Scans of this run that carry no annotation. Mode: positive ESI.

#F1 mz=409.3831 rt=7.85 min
55.055;124,
57.071;124,
69.071;351,
81.070;605,
83.086;238,
93.070;217,
95.086;999,
97.102;151,
105.070;154,
107.086;454,
109.101;793,
119.086;260,
121.101;504,
123.117;492,
133.101;345,
135.117;343,
137.133;544,
147.117;286,
149.132;396,
161.132;283,
163.148;378,
175.148;306,
177.163;197,
187.148;133,
189.164;242,
203.179;184,
204.113;171,
284.139;167

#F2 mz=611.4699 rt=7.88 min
55.055;214,
67.055;508,
69.071;330,
79.055;303,
81.071;680,
83.086;269,
91.055;168,
93.070;470,
95.086;739,
97.102;185,
105.070;311,
107.086;380,
109.102;399,
119.086;374,
121.102;396,
131.086;280,
133.102;407,
135.117;290,
145.102;328,
147.117;483,
159.117;358,
161.133;335,
171.117;198,
173.133;237,
185.133;202,
259.206;188,
283.264;999,
284.267;228

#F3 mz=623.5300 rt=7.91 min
83.086;33,
95.086;35,
109.101;38,
142.097;105,
147.117;43,
161.132;40,
196.144;45,
208.145;88,
226.155;512,
227.158;90,
459.216;51,
485.234;82,
499.214;32,
503.246;63,
513.228;35,
517.264;31,
529.258;30,
535.273;57,
545.255;999,
546.258;232,
564.275;33,
573.250;273,
574.254;64,
605.276;63

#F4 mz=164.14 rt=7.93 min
72.938;194,
90.948;80,
113.964;730,
131.974;181,
164.144;999

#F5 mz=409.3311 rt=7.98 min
57.071;999,
69.070;240,
71.086;826,
81.070;330,
83.086;194,
85.102;453,
93.070;125,
95.086;529,
107.086;269,
109.101;377,
119.086;177,
121.101;260,
123.117;236,
133.101;128,
135.117;176,
137.132;153,
147.117;167,
149.132;210,
151.075;356,
161.133;131,
163.075;200,
163.148;193,
165.091;284,
177.091;314,
179.107;131,
191.107;210,
204.113;139,
284.139;145

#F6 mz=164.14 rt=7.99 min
72.938;161,
90.948;59,
113.964;607,
115.943;18,
122.071;19,
131.974;133,
164.143;999

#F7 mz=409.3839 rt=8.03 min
57.071;194,
69.071;350,
81.070;645,
83.086;287,
93.070;215,
95.086;999,
97.102;177,
105.070;166,
107.086;463,
109.102;970,
119.086;235,
121.101;519,
123.117;575,
133.101;298,
135.117;356,
137.133;375,
147.117;346,
149.133;423,
159.117;208,
161.133;320,
163.148;374,
175.148;259,
177.164;179,
189.164;237,
191.179;162,
203.180;253,
231.211;170,
409.384;190

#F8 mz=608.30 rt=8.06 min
447.217;42,
459.216;45,
460.225;136,
461.233;192,
462.237;93,
473.234;39,
474.239;38,
487.252;31,
505.218;40,
547.271;999,
548.274;748,
549.277;64,
575.266;36,
576.269;31,
608.296;381

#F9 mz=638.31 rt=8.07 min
208.145;75,
283.264;73,
311.295;59,
422.247;41,
459.214;70,
460.221;41,
473.234;234,
474.238;120,
485.234;126,
486.244;87,
487.259;35,
499.214;44,
500.218;39,
503.244;82,
504.253;45,
513.229;37,
515.245;58,
516.247;39,
531.244;67,
532.237;52,
549.288;71,
550.292;46,
559.272;999,
560.275;666,
561.278;45,
587.266;209,
588.269;135,
619.291;41

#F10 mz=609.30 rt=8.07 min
196.145;35,
434.244;30,
460.223;56,
461.230;137,
462.236;167,
463.241;39,
474.239;39,
506.223;38,
547.273;77,
548.275;999,
549.278;365,
576.269;39,
580.307;31,
609.299;225

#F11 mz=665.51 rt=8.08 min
109.076;46,
151.076;33,
166.098;62,
204.113;999,
205.117;149,
467.389;241,
468.392;128,
632.480;56,
633.483;38

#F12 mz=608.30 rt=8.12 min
57.071;36,
71.086;30,
81.071;41,
83.086;31,
95.086;44,
126.103;115,
145.028;41,
177.055;117,
196.145;54,
204.113;33,
226.155;45,
433.242;34,
447.216;46,
459.218;41,
460.224;124,
461.232;214,
462.237;104,
473.235;45,
474.237;35,
505.222;37,
547.272;999,
548.275;785,
549.278;72,
575.266;39,
608.296;441

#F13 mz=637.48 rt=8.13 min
109.076;58,
204.113;999,
205.116;175,
208.144;103,
559.271;31

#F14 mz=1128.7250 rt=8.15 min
258.160;80,
459.216;62,
533.254;796,
534.257;97,
592.267;421,
593.275;999,
594.279;130

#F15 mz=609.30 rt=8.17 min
126.103;83,
196.144;98,
434.242;32,
460.221;43,
461.230;111,
462.236;151,
463.242;35,
547.272;75,
548.274;999,
549.277;361,
609.299;92

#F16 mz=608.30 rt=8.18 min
433.242;32,
459.215;31,
460.224;127,
461.232;201,
462.236;107,
473.234;33,
547.271;999,
548.274;845,
549.277;82,
576.269;32,
608.295;199

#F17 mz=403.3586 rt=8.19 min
55.055;99,
67.055;113,
69.071;197,
71.050;106,
81.071;353,
83.086;94,
85.065;127,
93.071;150,
95.086;999,
97.102;83,
107.086;219,
109.102;854,
111.081;326,
111.117;183,
119.086;100,
121.102;292,
123.117;283,
133.102;92,
135.117;298,
137.133;111,
147.117;94,
149.133;360,
163.149;213,
177.164;101,
191.180;84,
205.196;432,
283.264;486,
284.268;180

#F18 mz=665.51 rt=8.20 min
109.076;43,
151.075;37,
166.098;70,
204.113;999,
205.117;154,
311.295;35,
467.389;221,
468.392;133,
632.479;52,
633.482;47

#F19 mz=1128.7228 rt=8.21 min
258.160;37,
459.218;68,
533.254;815,
534.257;84,
592.268;426,
593.275;999,
594.279;115

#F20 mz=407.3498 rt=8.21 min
57.071;659,
69.034;390,
69.070;641,
71.086;681,
81.070;714,
83.086;510,
85.102;316,
93.070;371,
95.086;829,
97.101;361,
107.086;660,
109.101;681,
119.086;290,
121.101;442,
123.044;649,
123.117;502,
125.060;384,
133.101;639,
135.117;506,
137.060;396,
141.055;307,
147.117;399,
151.112;353,
161.096;378,
161.132;287,
165.091;366,
179.106;999,
193.122;318

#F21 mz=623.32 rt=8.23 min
208.145;31,
226.155;61,
460.223;66,
461.230;130,
462.237;170,
463.241;44,
474.239;54,
488.254;32,
506.222;34,
534.256;137,
535.257;43,
561.289;75,
562.291;999,
563.293;343,
594.277;103,
595.280;34,
623.315;149

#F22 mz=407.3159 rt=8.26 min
57.071;109,
69.070;139,
81.070;170,
83.086;62,
89.060;63,
93.070;213,
95.086;219,
105.070;89,
107.086;525,
109.101;223,
119.086;134,
121.065;93,
121.101;138,
123.044;67,
123.117;136,
133.101;615,
135.117;301,
137.059;61,
137.133;70,
147.117;78,
149.132;72,
151.112;63,
161.096;461,
161.132;122,
175.147;92,
177.164;93,
179.107;999,
201.164;63

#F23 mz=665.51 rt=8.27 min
109.076;46,
151.075;41,
166.097;66,
204.113;999,
205.116;141,
467.388;248,
468.392;130,
632.478;50,
633.481;44

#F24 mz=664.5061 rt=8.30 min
109.076;31,
151.075;41,
166.097;69,
204.113;999,
205.117;45,
222.124;174,
467.388;282,
468.391;40,
632.478;82

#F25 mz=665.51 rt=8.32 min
109.076;47,
151.076;41,
165.091;32,
166.098;67,
204.113;999,
205.117;142,
222.124;152,
467.388;240,
468.392;121,
632.479;54,
633.481;50

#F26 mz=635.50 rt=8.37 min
165.091;328,
166.095;46,
206.129;999,
207.133;151

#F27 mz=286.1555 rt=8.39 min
202.098;83,
216.114;79,
220.109;128,
230.092;38,
230.166;999,
231.168;67,
244.144;41,
258.161;221,
286.155;815

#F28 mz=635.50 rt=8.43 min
152.082;57,
165.091;368,
166.095;55,
206.129;999,
207.132;146

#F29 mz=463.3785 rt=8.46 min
55.055;74,
57.071;473,
63.917;79,
69.071;217,
71.086;366,
81.070;196,
83.086;197,
85.102;247,
95.086;174,
97.102;155,
107.086;78,
109.065;140,
109.102;141,
111.117;112,
119.086;56,
121.101;57,
123.081;154,
123.117;69,
125.060;187,
127.076;432,
135.117;54,
137.096;54,
139.075;999,
151.076;88,
167.071;53,
177.091;147,
347.331;75,
417.372;120

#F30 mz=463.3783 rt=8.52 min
55.055;62,
57.071;447,
63.915;73,
69.070;243,
71.086;408,
81.070;169,
83.086;171,
85.102;227,
95.086;168,
97.102;139,
99.044;51,
107.086;60,
109.065;117,
109.102;119,
111.117;106,
121.101;48,
123.081;127,
123.117;65,
125.060;170,
127.075;415,
137.060;51,
139.075;999,
147.117;47,
149.060;46,
151.075;82,
177.091;151,
347.331;73,
417.373;87

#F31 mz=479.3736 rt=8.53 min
55.055;100,
57.071;999,
63.956;219,
69.071;316,
71.086;884,
81.070;282,
83.086;320,
85.102;599,
93.070;193,
95.086;287,
97.102;199,
101.060;380,
107.086;210,
109.065;117,
109.101;198,
111.117;119,
121.101;197,
123.117;125,
125.060;110,
127.075;704,
129.055;607,
135.117;242,
139.075;114,
149.132;294,
163.148;223,
177.163;161,
191.179;116,
311.295;300

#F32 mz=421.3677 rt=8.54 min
55.055;108,
57.071;391,
69.070;471,
71.086;257,
81.070;340,
83.086;386,
85.102;122,
89.060;154,
95.086;422,
97.102;270,
107.086;108,
109.101;262,
111.117;125,
123.081;147,
123.117;203,
139.075;999,
141.055;178,
149.097;123,
151.075;130,
153.091;172,
165.091;130,
167.106;142,
179.107;106,
181.122;167,
193.123;148,
195.138;226,
207.137;259,
403.357;303

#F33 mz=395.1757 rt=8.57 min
57.070;35,
63.948;93,
69.070;39,
81.070;41,
89.060;40,
95.086;40,
98.097;999,
182.154;172,
311.117;507,
312.119;30,
395.174;34

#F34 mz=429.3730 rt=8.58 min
55.055;53,
57.071;206,
69.071;93,
71.086;151,
81.070;102,
83.086;115,
85.102;96,
95.086;111,
109.101;116,
123.117;54,
149.096;77,
163.112;139,
164.083;62,
165.091;999,
166.095;66,
175.112;66,
177.091;122,
187.112;47,
191.107;114,
205.123;116,
206.129;51,
219.138;61,
311.295;183,
345.203;89

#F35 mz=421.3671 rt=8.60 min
55.055;221,
57.071;572,
69.070;686,
71.086;371,
81.070;511,
83.086;376,
85.102;290,
89.060;440,
95.086;855,
97.101;284,
107.086;293,
109.101;535,
121.101;526,
123.117;351,
133.101;324,
135.117;334,
139.075;865,
149.095;302,
159.117;236,
161.133;248,
173.132;630,
175.148;312,
191.179;441,
195.138;218,
199.148;283,
207.138;219,
217.158;999,
403.354;329

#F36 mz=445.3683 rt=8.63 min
55.055;157,
57.071;672,
69.071;452,
71.086;449,
81.071;216,
83.086;389,
85.102;255,
95.086;263,
97.102;263,
109.102;193,
111.117;118,
121.102;114,
135.080;155,
137.060;999,
139.076;208,
149.096;145,
151.075;442,
161.096;129,
165.091;311,
175.111;142,
177.091;152,
189.127;122,
193.122;135,
203.107;170,
207.138;125,
385.347;146,
399.364;152,
417.374;391

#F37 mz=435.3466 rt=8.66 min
57.071;56,
67.055;39,
69.071;44,
71.086;49,
81.070;53,
83.086;30,
85.102;34,
89.060;111,
93.070;157,
95.086;53,
105.070;48,
107.086;347,
119.086;41,
121.065;98,
123.117;43,
133.101;372,
135.117;155,
137.060;43,
137.096;41,
153.054;40,
157.050;95,
161.096;445,
179.107;999,
180.110;32

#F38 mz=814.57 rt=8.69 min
81.071;36,
95.086;41,
435.255;31,
447.219;46,
461.234;89,
462.238;55,
507.278;87,
508.280;46,
534.264;250,
535.271;999,
536.275;477,
537.277;37

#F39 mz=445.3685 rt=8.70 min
55.055;231,
57.071;544,
67.055;140,
69.071;773,
71.086;440,
81.070;466,
83.086;615,
85.102;225,
93.070;237,
95.086;497,
97.102;437,
107.086;270,
109.102;354,
111.081;128,
111.117;266,
121.101;199,
123.081;75,
123.117;136,
135.117;170,
137.060;188,
139.076;999,
149.133;208,
151.075;170,
163.148;167,
165.055;228,
165.091;308,
175.112;100,
203.106;110

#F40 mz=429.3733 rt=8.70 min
57.071;243,
69.071;117,
71.086;182,
81.071;176,
83.086;78,
85.102;101,
95.086;192,
97.101;74,
109.102;96,
121.102;46,
123.117;58,
135.117;54,
149.096;129,
159.117;65,
163.112;164,
164.083;47,
165.091;999,
166.095;50,
173.133;50,
175.112;111,
177.091;137,
191.107;145,
205.122;138,
206.129;59,
311.294;81,
345.204;121,
411.363;66,
429.374;81

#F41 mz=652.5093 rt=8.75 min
64.071;70,
126.103;122,
140.082;31,
165.092;274,
184.109;223,
196.145;115,
203.107;32,
204.114;61,
205.122;50,
206.129;76,
222.124;65,
224.140;999,
225.143;40

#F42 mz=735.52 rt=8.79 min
58.066;79,
60.081;34,
144.102;170,
147.041;119,
162.112;49,
236.149;999,
237.152;113,
290.149;162,
456.368;146,
457.372;58,
474.379;269,
475.382;118,
478.353;55,
496.363;93,
497.366;45

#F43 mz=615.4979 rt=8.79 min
55.055;144,
57.071;217,
67.055;266,
69.070;301,
71.086;131,
79.055;165,
81.070;475,
83.086;194,
89.060;999,
93.070;245,
95.086;404,
97.101;159,
105.070;188,
107.086;297,
109.101;390,
119.085;224,
121.101;236,
131.085;114,
133.086;308,
133.101;184,
135.117;223,
145.101;154,
147.116;184,
149.132;123,
161.132;161,
173.132;139,
199.148;113,
204.113;163

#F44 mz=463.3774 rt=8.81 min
55.055;312,
57.071;979,
69.071;853,
71.050;424,
71.086;714,
81.070;491,
83.086;616,
85.102;463,
89.060;118,
95.086;697,
97.101;517,
107.086;108,
109.101;449,
111.117;348,
123.117;213,
125.060;999,
127.039;550,
135.116;110,
137.060;809,
139.076;459,
147.117;110,
149.132;118,
151.075;370,
165.092;397,
167.071;416,
177.091;645,
179.070;354,
445.368;225

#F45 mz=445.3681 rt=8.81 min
55.055;295,
57.071;760,
64.036;442,
69.071;720,
71.086;454,
81.071;355,
83.086;489,
85.102;270,
95.086;389,
97.102;343,
107.086;155,
109.101;283,
111.117;224,
123.117;173,
135.081;168,
137.060;999,
139.076;328,
149.096;153,
151.076;450,
165.091;426,
175.111;210,
177.091;270,
179.071;264,
189.128;156,
203.106;152,
385.347;147,
399.363;184,
417.374;402

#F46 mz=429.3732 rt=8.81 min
57.071;155,
69.071;69,
71.086;122,
81.070;69,
83.086;48,
85.102;87,
95.086;88,
97.101;37,
109.101;61,
123.117;31,
149.096;94,
163.112;156,
164.083;98,
165.091;999,
166.095;75,
175.112;49,
177.091;138,
187.112;33,
191.107;131,
205.122;144,
206.129;50,
219.138;48,
345.204;58

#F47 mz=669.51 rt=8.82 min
69.071;33,
83.050;34,
142.098;76,
152.082;30,
165.091;77,
196.145;147,
224.140;999,
225.143;139,
236.150;34,
469.381;65,
470.381;37,
523.427;110,
524.430;62,
551.423;48,
568.449;143,
569.452;87,
650.490;47,
651.493;48,
669.505;34

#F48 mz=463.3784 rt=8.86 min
55.055;105,
57.071;384,
69.070;399,
71.086;312,
81.070;124,
83.086;307,
85.102;159,
95.086;140,
97.101;225,
107.085;86,
109.101;126,
111.117;115,
125.060;126,
137.060;275,
139.075;406,
149.096;112,
151.075;170,
165.054;208,
165.091;145,
167.070;142,
177.091;999,
179.070;278,
181.086;79,
193.086;119,
399.360;93,
403.358;179,
417.372;145,
445.367;285

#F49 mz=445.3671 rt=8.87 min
55.055;269,
57.071;669,
64.040;170,
69.070;924,
71.086;485,
81.070;469,
83.086;690,
85.102;298,
93.070;227,
95.086;458,
97.102;441,
107.086;251,
109.101;274,
111.117;280,
121.101;213,
123.117;165,
135.117;160,
137.060;325,
139.075;908,
149.132;163,
151.075;256,
163.148;134,
165.055;340,
165.091;372,
177.091;999,
179.070;315,
203.107;163,
403.358;153

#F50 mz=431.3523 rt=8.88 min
55.055;149,
57.071;349,
69.070;426,
71.086;275,
81.070;47,
83.086;315,
85.102;119,
95.086;42,
97.102;219,
111.117;99,
151.075;57,
161.096;32,
165.091;90,
167.070;999,
168.074;44,
175.075;35,
177.091;88,
179.070;95,
189.090;46,
203.106;44,
207.102;60,
221.117;37

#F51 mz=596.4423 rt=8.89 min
246.160;123,
258.124;379,
259.129;37,
274.155;999,
275.159;60

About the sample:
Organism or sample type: Euphorbiaceae
Mass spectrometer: Q-Exactive Plus
Preparation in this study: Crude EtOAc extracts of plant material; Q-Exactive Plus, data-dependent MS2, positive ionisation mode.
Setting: New Caledonia
Method: Q-Exactive Plus, ddMS2, positive mode
Extract: ethyl acetate
Material: plant crude extract
Project: New Caledonian Euphorbiaceae part1
